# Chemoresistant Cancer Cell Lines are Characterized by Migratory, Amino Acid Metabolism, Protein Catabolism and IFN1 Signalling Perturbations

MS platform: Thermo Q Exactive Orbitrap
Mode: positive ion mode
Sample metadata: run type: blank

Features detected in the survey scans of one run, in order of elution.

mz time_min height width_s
130.0498 21.68 1.1e5 6
100.0758 21.68 7.4e4 8
186.9123 21.69 2.0e5 28
164.9122 21.69 1.6e5 12
133.9598 21.69 1.1e5 15
97.9915 21.71 7.1e5 23
177.9580 21.71 1.8e5 19
130.1591 21.71 9.4e4 6
242.9509 21.73 3.5e5 175
262.8644 21.73 2.0e5 56
176.0918 21.74 2.5e5 43
201.9243 21.74 1.3e5 25
239.1276 21.74 1.2e5 10
357.2830 21.74 1.2e5 13
210.1494 21.74 1.1e5 6
183.1020 21.74 1.1e5 8
232.1906 21.74 9.0e4 8
184.0737 21.76 1.3e5 6
178.0863 21.76 1.1e5 7
227.1523 21.77 1.3e5 8
139.0503 21.77 1.3e5 39
129.9578 21.77 6.9e4 4
244.9476 21.79 1.9e5 166
120.0655 21.79 8.7e4 14
383.2174 21.80 1.7e5 19
206.1389 21.80 1.6e5 12
273.9223 21.80 1.1e5 8
212.1161 21.82 2.5e5 37
212.0617 21.82 1.6e5 7
285.8166 21.82 1.0e5 16
111.0555 21.82 8.9e4 19
212.1746 21.82 8.6e4 11
106.9571 21.82 8.0e4 12
189.8811 21.84 1.6e5 22
249.1574 21.84 1.6e5 29
130.0862 21.84 1.2e5 25
120.1021 21.85 9.2e4 8
252.1437 21.85 8.5e4 8
226.8884 21.87 1.6e5 10
114.0551 21.87 1.1e5 9
344.6467 21.88 1.6e5 13
456.3524 21.88 1.3e5 30
164.9125 21.90 8.4e4 25
262.9069 21.91 2.5e5 75
100.1123 21.91 2.0e5 25
375.1006 21.91 1.6e5 19
142.0862 21.91 9.6e4 14
520.3333 21.91 9.4e4 15
300.8918 21.91 9.4e4 4
89.9400 21.91 8.6e4 44
227.6771 21.93 2.0e5 14
222.8723 21.93 1.2e5 34
146.9706 21.95 2.1e5 13
245.9126 21.95 1.1e5 8
828.0892 21.96 1.4e5 8
232.1909 21.98 8.7e4 9
146.9622 21.99 2.6e5 17
171.1017 21.99 1.4e5 37
151.8617 21.99 1.1e5 11
239.9321 21.99 9.5e4 37
621.3180 22.01 2.4e5 16
146.0813 22.01 1.2e5 10
172.0966 22.01 9.8e4 8
164.0923 22.01 8.7e4 8
100.0758 22.01 8.6e4 33
97.9915 22.02 5.7e5 9
240.9250 22.02 1.7e5 80
172.1164 22.02 1.2e5 32
124.0969 22.02 1.0e5 17
130.1592 22.02 7.8e4 12
147.0300 22.04 1.0e5 9
204.1228 22.04 8.5e4 17
190.1440 22.06 1.2e5 10
432.2803 22.06 8.7e4 8
144.9600 22.07 4.1e5 14
146.9646 22.07 1.6e5 13
343.1229 22.07 1.0e5 9
179.1070 22.07 8.4e4 15
142.1173 22.07 7.5e4 11
147.0033 22.09 2.8e5 8
158.0815 22.09 1.3e5 25
324.8258 22.09 1.1e5 6
300.2649 22.09 8.7e4 9
92.0583 22.09 6.1e4 12
142.9481 22.10 8.4e5 146
145.0011 22.10 5.9e5 16
144.9667 22.10 4.8e5 34
212.1286 22.10 1.7e5 24
212.0680 22.10 1.6e5 26
166.0498 22.10 1.3e5 34
147.1126 22.10 9.1e4 20
342.2646 22.10 7.4e4 5
158.9224 22.12 1.4e5 29
212.0572 22.12 1.2e5 12
126.1028 22.12 1.1e5 16
710.2206 22.13 1.2e5 11
90.0551 22.13 1.1e5 35
189.8812 22.13 1.0e5 20
226.8886 22.13 9.9e4 5
242.9076 22.13 9.3e4 14
212.1486 22.13 8.7e4 42
374.1012 22.15 1.0e5 9
164.0667 22.15 5.9e4 10
198.9438 22.17 2.6e5 72
621.5697 22.17 9.3e4 9
138.0913 22.17 7.6e4 9
97.9915 22.18 5.7e5 5
145.0256 22.21 2.0e5 8
163.9880 22.21 9.4e4 38
219.8993 22.21 7.6e4 17
155.1070 22.21 7.1e4 8
172.0967 22.23 9.3e4 60
121.9531 22.23 8.8e4 6
709.7898 22.24 1.8e5 6
120.0656 22.24 1.1e5 22
275.9207 22.24 7.7e4 12
130.1591 22.24 7.1e4 6
144.9630 22.26 3.7e5 12
145.0051 22.26 2.8e5 15
618.0729 22.26 1.4e5 12
198.9059 22.26 1.2e5 16
300.8919 22.26 1.1e5 65
158.0969 22.26 9.7e4 13
212.1355 22.26 9.2e4 13
226.8883 22.26 9.2e4 12
432.2802 22.26 7.4e4 14
564.3587 22.26 6.7e4 9
120.0237 22.26 6.5e4 10
220.9255 22.28 1.7e5 109
176.9236 22.28 8.6e4 12
324.8257 22.28 8.6e4 13
217.9169 22.28 7.7e4 34
370.0124 22.29 1.0e5 7
710.3635 22.29 9.2e4 8
160.0967 22.29 9.1e4 29
197.0168 22.29 8.0e4 11
213.9113 22.29 7.6e4 16
103.9507 22.29 7.3e4 15
144.9334 22.31 1.7e5 10
616.4276 22.31 1.2e5 31
344.6477 22.31 9.6e4 8
146.9310 22.31 9.3e4 19
146.9706 22.32 2.0e5 22
243.9133 22.32 1.5e5 47
161.9500 22.32 8.2e4 12
340.9278 22.32 7.6e4 9
327.8469 22.32 6.4e4 9
146.9592 22.34 1.9e5 66
129.9579 22.34 6.5e4 11
92.0582 22.34 6.5e4 44
153.8596 22.34 6.4e4 14
212.1228 22.36 1.2e5 24
169.0860 22.36 1.1e5 27
278.8814 22.36 6.5e4 11
710.2211 22.37 1.8e5 9
216.1598 22.37 8.8e4 5
227.6772 22.37 8.5e4 18
246.8768 22.37 7.7e4 9
145.8713 22.37 7.5e4 8
165.0546 22.37 5.9e4 8
157.0861 22.39 6.8e4 10
245.9124 22.40 9.1e4 17
828.0881 22.40 8.6e4 8
299.9006 22.40 8.3e4 28
227.1523 22.40 8.1e4 10
154.0866 22.40 5.8e4 10
106.9572 22.42 6.4e4 17
343.3060 22.43 9.5e4 13
130.1591 22.43 8.2e4 14
221.8975 22.43 6.9e4 9
183.1020 22.43 6.5e4 7
175.9899 22.43 5.9e4 8
173.1283 22.43 5.7e4 8
176.9618 22.45 2.8e5 137
185.1174 22.45 7.3e4 14
174.1128 22.45 7.2e4 15
168.9460 22.45 5.9e4 10
143.0706 22.47 6.1e4 11
97.9915 22.48 5.7e5 42
344.2280 22.48 8.2e4 5
141.9657 22.48 6.0e4 8
294.2066 22.48 5.6e4 7
100.1121 22.50 1.4e5 16
147.0279 22.50 1.3e5 28
297.9168 22.50 1.1e5 57
121.9532 22.50 8.5e4 10
155.1069 22.50 7.0e4 8
340.9282 22.50 5.9e4 10
212.1770 22.51 1.2e5 46
203.1644 22.51 7.7e4 9
238.8976 22.51 6.4e4 16
189.8810 22.53 8.0e4 4
564.3593 22.55 7.5e4 13
218.9845 22.58 2.8e5 140
180.9042 22.58 9.2e4 19
193.9879 22.58 7.1e4 21
105.9574 22.58 6.2e4 7
145.0070 22.59 1.1e5 8
250.1882 22.59 9.1e4 28
331.7558 22.59 7.8e4 21
